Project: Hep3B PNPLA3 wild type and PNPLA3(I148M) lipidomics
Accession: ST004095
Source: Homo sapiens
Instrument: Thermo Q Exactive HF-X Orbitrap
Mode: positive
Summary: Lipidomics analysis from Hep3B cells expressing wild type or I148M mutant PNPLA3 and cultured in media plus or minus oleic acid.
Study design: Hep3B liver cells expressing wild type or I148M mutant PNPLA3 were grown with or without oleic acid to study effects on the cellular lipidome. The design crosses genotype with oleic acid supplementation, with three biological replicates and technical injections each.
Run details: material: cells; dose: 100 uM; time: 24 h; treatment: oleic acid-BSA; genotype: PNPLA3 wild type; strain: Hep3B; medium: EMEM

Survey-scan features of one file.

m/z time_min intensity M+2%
795.1325 14.43 2.3e6 -
624.5547 14.43 2.0e6 -
821.4724 14.43 2.0e6 -
1578.2300 14.43 2.0e6 -
822.4858 14.43 9.9e5 -
830.6473 14.43 7.5e5 -
203.6542 14.43 7.3e5 -
815.0666 14.43 5.9e5 -
1576.2255 14.45 3.7e6 -
792.6275 14.45 2.6e6 -
752.5721 14.45 1.2e6 -
740.6405 14.45 1.0e6 -
818.5896 14.46 4.8e6 -
808.6656 14.46 3.0e6 -
814.5407 14.46 2.5e6 -
1508.1609 14.46 1.9e6 -
633.5774 14.46 9.8e5 -
830.5215 14.46 8.2e5 -
203.6593 14.46 7.6e5 -
789.2087 14.46 6.5e5 -
818.6429 14.47 2.3e6 -
214.3904 14.47 1.7e6 -
1514.1101 14.47 1.6e6 -
1556.1595 14.47 1.4e6 -
1591.1778 14.47 9.2e5 -
788.2204 14.47 9.2e5 -
1582.1749 14.47 9.1e5 -
789.0329 14.47 7.8e5 -
758.6050 14.47 6.9e5 -
844.6068 14.49 5.8e6 16
789.5332 14.49 2.1e6 -
778.5746 14.49 1.4e6 -
784.5208 14.49 7.4e5 -
1568.1638 14.50 1.6e6 58
800.1074 14.50 9.5e5 -
1337.8659 14.52 5.1e6 36
1354.8927 14.52 3.0e6 34
227.0701 14.52 1.6e6 -
214.3942 14.52 1.6e6 -
788.5290 14.53 3.8e6 -
1359.8460 14.53 2.3e6 -
659.5966 14.53 1.2e6 -
681.5806 14.53 1.1e6 -
1610.2072 14.53 9.1e5 -
936.6510 14.53 7.0e5 -
1598.2006 14.55 9.0e5 -
1612.2130 14.55 7.3e5 -
748.6122 14.55 7.0e5 -
1150.7816 14.56 5.2e6 29
788.7254 14.56 1.7e6 -
946.5708 14.56 7.7e5 -
794.6219 14.56 5.9e5 -
721.5896 14.56 5.2e5 -
814.6695 14.58 4.0e6 -
832.6538 14.58 2.4e6 -
788.6512 14.59 6.6e6 -
848.6154 14.59 2.8e6 28
795.1236 14.59 2.3e6 -
782.1822 14.59 2.3e6 -
584.4728 14.59 1.2e6 -
783.1732 14.59 1.2e6 -
796.1435 14.59 1.1e6 -
813.1157 14.59 1.0e6 -
892.6046 14.59 8.2e5 -
859.6701 14.59 8.2e5 -
872.5662 14.59 7.9e5 -
808.8702 14.59 5.2e5 -
718.5377 14.61 5.8e5 -
811.1000 14.62 9.0e5 -
824.1067 14.62 6.9e5 -
1584.1885 14.62 5.3e5 -
878.5861 14.64 1.3e6 -
587.5482 14.64 1.1e6 -
859.2505 14.64 6.8e5 96
565.5662 14.65 6.2e6 10
788.5489 14.65 1.9e6 -
795.1319 14.65 1.8e6 -
814.5613 14.65 9.7e5 -
766.5733 14.65 7.2e5 -
782.6533 14.67 1.6e6 -
788.5042 14.67 8.7e5 -
804.6324 14.68 1.2e6 -
894.6199 14.68 1.0e6 -
683.5002 14.68 7.0e5 -
1120.7706 14.68 6.3e5 -
809.6426 14.68 5.8e5 -
655.5647 14.68 5.8e5 -
645.5452 14.68 5.3e5 -
807.6347 14.70 4.3e6 -
662.5717 14.70 2.4e6 -
667.5273 14.70 1.5e6 -
890.6628 14.70 8.2e5 -
879.5879 14.70 7.9e5 -
1311.8510 14.73 2.2e6 29
671.5612 14.73 1.2e6 -
1481.1521 14.73 6.4e5 41
609.6042 14.73 5.2e5 -
688.5870 14.74 6.9e6 12
808.6348 14.74 1.7e6 -
1328.8766 14.74 1.2e6 38
712.5859 14.74 1.0e6 -
1333.8326 14.74 9.3e5 -
780.5517 14.74 5.1e5 -
693.5427 14.76 3.7e6 14
709.5173 14.76 2.2e6 -
989.7327 14.76 6.0e5 -
717.5440 14.76 5.5e5 -
739.5721 14.76 5.3e5 -
339.2890 14.77 7.4e5 -
1251.8287 14.77 6.1e5 -
988.7295 14.82 8.8e5 -
602.5481 14.82 6.5e5 -
580.5650 14.82 6.4e5 -
562.5561 14.82 6.0e5 -
840.6466 14.83 5.7e6 17
745.6559 14.83 4.0e6 -
686.5729 14.85 3.5e6 -
691.5270 14.85 2.8e6 -
707.4974 14.85 1.3e6 -
341.3049 14.85 5.7e5 -
729.6609 14.86 2.1e6 -
480.5138 14.86 5.0e5 -
1005.8556 14.88 1.2e6 -
617.5108 14.88 5.9e5 -
862.6284 14.89 5.8e5 -
724.6048 14.91 2.1e6 -
707.6049 14.91 1.8e6 -
1027.9125 14.91 1.1e6 -
777.6198 14.91 1.0e6 -
632.5975 14.91 5.3e5 -
654.5794 14.92 6.1e5 -
1151.8137 14.94 5.6e6 29
1156.7690 14.94 4.3e6 24
630.6179 14.94 1.7e6 -
868.6062 14.94 9.7e5 27
693.5427 14.95 7.0e6 13
723.6014 14.95 4.5e6 -
709.5168 14.95 2.7e6 18
671.5607 14.95 1.7e6 -
1116.7764 14.95 1.4e6 21
762.6547 14.95 1.4e6 -
831.6942 14.95 1.2e6 -
1006.8602 14.95 1.0e6 -
708.6089 14.95 8.7e5 -
725.6867 14.95 7.2e5 -
271.1513 14.97 8.2e5 -
761.6506 15.00 3.1e6 -
415.3201 15.00 1.3e6 -
659.5128 15.00 6.1e5 -
679.5703 15.00 5.1e5 -
735.5323 15.01 6.1e6 15
697.5762 15.01 3.7e6 -
741.6136 15.01 2.3e6 -
828.6913 15.01 8.9e5 -
823.6399 15.01 8.5e5 -
796.6650 15.01 7.6e5 -
1416.1257 15.01 6.3e5 -
631.5652 15.01 5.3e5 -
1484.9185 15.03 1.3e6 35
1314.0802 15.05 8.0e5 47
794.5668 15.05 6.5e5 -
822.6361 15.06 1.6e6 -
821.6504 15.06 1.4e6 -
1337.8651 15.06 1.1e6 36
804.5899 15.08 5.4e6 19
1354.8926 15.08 6.6e5 51
230.1236 15.08 5.4e5 -
1160.0015 15.09 1.0e6 38
246.2426 15.09 6.5e5 -
1201.9914 15.09 6.0e5 -
1186.0178 15.11 7.0e6 34
591.4955 15.11 5.0e6 10
607.4697 15.11 1.4e6 -
1150.7833 15.11 1.1e6 36
902.8170 15.11 8.3e5 -
876.8008 15.11 7.0e5 -
764.6398 15.11 6.6e5 -
829.6812 15.11 6.1e5 -
1180.7749 15.11 5.1e5 -
1155.0466 15.11 5.1e5 -
551.5029 15.12 4.6e6 9
1181.0627 15.12 3.9e6 34
1281.8398 15.12 3.6e6 30
1228.0075 15.12 1.4e6 43
848.6157 15.12 8.3e5 -
680.4806 15.14 2.2e6 -
679.4806 15.14 1.6e6 -
1130.7524 15.14 1.5e6 37
540.4467 15.14 1.3e6 -
790.5585 15.14 8.4e5 -
595.5292 15.15 4.8e6 -
663.4530 15.15 4.2e6 -
688.5863 15.15 3.0e6 -
1125.7978 15.15 2.7e6 35
526.4310 15.15 2.1e6 -
685.4979 15.15 1.1e6 -
1090.7601 15.15 9.7e5 -
723.5102 15.15 9.7e5 -
604.6002 15.15 9.5e5 -
482.4048 15.17 1.6e6 -
1254.0224 15.17 1.3e6 40
628.4991 15.17 1.1e6 -
367.3204 15.17 9.5e5 -
571.4606 15.17 7.3e5 -
676.5872 15.17 5.4e5 -
668.6169 15.18 1.4e6 -
700.6067 15.18 1.0e6 -
341.1232 15.18 6.8e5 -
634.8737 15.18 6.3e5 -
1301.0188 15.18 6.1e5 -
644.3280 15.18 6.1e5 -
644.5610 15.18 5.1e5 -
214.3913 15.20 1.1e6 -
986.8850 15.20 8.1e5 -
665.4593 15.20 7.3e5 -
1091.7637 15.20 5.7e5 -
265.2524 15.21 3.3e6 -
711.5139 15.21 1.5e6 -
643.3129 15.21 1.3e6 -
633.8814 15.21 1.2e6 -
600.4677 15.21 1.2e6 -
681.4831 15.21 1.0e6 -
689.5204 15.21 9.5e5 -
638.2738 15.21 6.0e5 -
483.4082 15.21 5.6e5 -
557.4452 15.21 5.2e5 -
705.4967 15.23 2.5e6 -
247.2417 15.23 9.5e5 -
703.6545 15.23 7.9e5 -
337.4695 15.23 7.0e5 -
638.8606 15.23 5.6e5 -
1280.0386 15.24 2.2e6 46
704.5575 15.24 6.2e5 -
541.4501 15.24 5.5e5 -
638.4730 15.24 5.1e5 -
645.5370 15.26 6.6e6 -
972.7338 15.26 4.1e6 19
646.5486 15.26 3.3e6 -
361.2733 15.26 2.1e6 -
1283.1111 15.26 1.9e6 53
627.5327 15.26 1.1e6 -
713.6553 15.26 6.3e5 -
712.5168 15.26 6.1e5 -
269.2261 15.26 6.0e5 -
341.3048 15.27 7.4e6 -
798.5998 15.27 4.2e6 -
846.6372 15.27 1.6e6 -
714.6021 15.27 1.2e6 -
694.5971 15.27 8.6e5 -
287.2366 15.27 7.9e5 -
369.3512 15.27 7.7e5 -
683.5007 15.29 5.0e6 17
824.6150 15.29 4.1e6 18
1288.0641 15.29 3.5e6 46
730.5741 15.29 2.2e6 11
552.5711 15.29 2.1e6 -
836.6155 15.29 1.3e6 -
866.6624 15.29 9.6e5 26
806.6063 15.29 8.7e5 -
890.6625 15.29 5.6e5 -
828.6474 15.30 1.5e6 -
825.6871 15.30 1.4e6 -
311.2577 15.30 7.8e5 -
892.6781 15.30 5.3e5 -
463.4478 15.30 5.3e5 -
826.6806 15.32 1.8e6 -
808.6670 15.32 6.4e5 -
709.5176 15.33 7.2e5 -
988.7296 15.33 6.0e5 -
688.5873 15.35 2.2e6 12
693.5433 15.35 1.9e6 17
829.6482 15.35 6.9e5 -
723.6015 15.36 4.3e6 -
1006.8600 15.36 8.6e5 -
747.6634 15.36 6.7e5 -
822.5998 15.36 5.3e5 -
1485.9517 15.38 5.6e5 41
707.6058 15.39 1.8e6 -
744.6480 15.39 7.1e5 -
1005.8568 15.41 1.1e6 -
749.6065 15.41 7.8e5 -
725.6872 15.42 9.2e5 -
664.5873 15.44 3.0e6 -
669.5428 15.46 3.5e6 11
780.5900 15.47 5.6e6 12
1134.7873 15.47 2.7e6 44
946.7187 15.47 1.7e6 18
685.5175 15.47 1.3e6 -
1151.8139 15.47 5.6e5 51
1156.7694 15.47 5.1e5 44
642.5793 15.48 7.1e6 9
602.5870 15.48 6.8e6 10
620.5975 15.48 6.8e6 10
802.6319 15.48 4.9e6 13
1265.8460 15.48 2.3e6 33
664.6354 15.48 2.0e6 -
810.5992 15.48 1.8e6 -
1325.8663 15.48 7.2e5 26
658.5536 15.48 6.4e5 -
739.5716 15.48 5.5e5 -
753.6126 15.48 5.2e5 -
656.5950 15.50 5.7e5 -
634.6127 15.51 1.1e6 -
729.6602 15.53 2.5e6 -
892.6509 15.53 1.2e6 -
1028.9171 15.53 9.7e5 -
806.6060 15.53 9.0e5 -
600.5696 15.53 8.6e5 -
622.6263 15.53 6.3e5 -
578.5870 15.55 3.6e6 9
594.5817 15.56 5.2e6 8
933.2697 15.56 2.1e6 83
638.6187 15.56 9.6e5 -
217.1045 15.56 7.3e5 -
760.6932 15.56 6.4e5 -
576.5712 15.58 5.3e6 -
616.5637 15.58 3.8e6 8
772.6201 15.58 1.4e6 -
271.1514 15.58 1.1e6 -
659.5010 15.58 1.0e6 -
631.5270 15.58 9.7e5 25
647.4587 15.61 9.8e5 -
874.6307 15.64 2.1e6 18
669.5461 15.64 1.7e6 -
798.6371 15.64 5.1e5 -
669.6288 15.66 5.8e6 16
686.6558 15.66 4.3e6 12
972.7337 15.66 2.8e6 22
664.5871 15.66 2.2e6 -
713.6648 15.66 1.5e6 -
704.6631 15.66 7.3e5 -
994.7164 15.66 6.4e5 -
1054.7070 15.66 6.4e5 -
1110.7873 15.66 5.3e5 -
1314.2011 15.67 4.2e6 -
684.5687 15.67 3.8e6 20
610.5916 15.67 1.7e6 -
771.6377 15.67 1.3e6 -
729.6898 15.67 9.6e5 -
1292.2193 15.67 9.3e5 -
262.2528 15.67 6.4e5 -
822.6361 15.68 2.3e6 -
652.6223 15.68 1.1e6 -
650.6630 15.68 1.0e6 -
821.6490 15.68 9.7e5 -
1262.1706 15.68 6.4e5 -
832.6615 15.70 5.6e6 14
792.6706 15.70 4.4e6 13
848.6525 15.70 4.4e6 -
1481.2744 15.70 1.0e6 -
608.5979 15.70 5.6e5 -
576.5709 15.72 4.6e6 13
594.5814 15.72 4.4e6 -
616.5633 15.72 3.3e6 -
806.9386 15.72 1.8e6 -
795.6725 15.72 9.7e5 -
214.3934 15.72 8.1e5 -
649.6601 15.73 2.0e6 -
814.1076 15.73 7.0e5 -
692.6141 15.73 5.3e5 -
748.6207 15.74 4.1e6 11
897.6348 15.74 1.1e6 -
775.6406 15.74 1.0e6 -
853.6425 15.74 7.6e5 -
1243.0073 15.74 7.3e5 -
1231.0129 15.74 5.1e5 -
1626.3616 15.76 1.8e6 64
903.6527 15.76 1.6e6 -
836.1690 15.76 1.2e6 -
1242.5046 15.76 1.1e6 -
857.7198 15.76 1.0e6 -
833.1591 15.76 8.2e5 -
1648.3425 15.76 7.8e5 56
446.8323 15.76 6.9e5 -
203.4231 15.76 5.8e5 -
813.2394 15.76 5.5e5 -
814.5698 15.76 5.4e5 -
819.6926 15.78 1.2e6 -
426.3190 15.78 1.0e6 -
916.6763 15.78 8.6e5 -
971.6400 15.78 7.5e5 -
813.6136 15.79 2.2e6 -
820.5098 15.79 2.0e6 -
939.8463 15.79 1.3e6 31
807.9321 15.79 1.2e6 -
821.5282 15.79 1.1e6 -
203.4171 15.79 9.4e5 -
822.5959 15.82 1.1e6 25
1613.2907 15.82 6.0e5 82
1587.2781 15.82 5.9e5 50
1445.2074 15.82 5.1e5 -
796.5828 15.83 1.2e6 -
214.3909 15.83 8.0e5 -
647.6157 15.85 2.2e6 -
668.5918 15.85 2.1e6 -
774.6374 15.85 2.0e6 -
629.6055 15.85 1.6e6 -
659.5964 15.85 9.8e5 -
633.5803 15.85 9.2e5 -
1455.2548 15.85 8.7e5 -
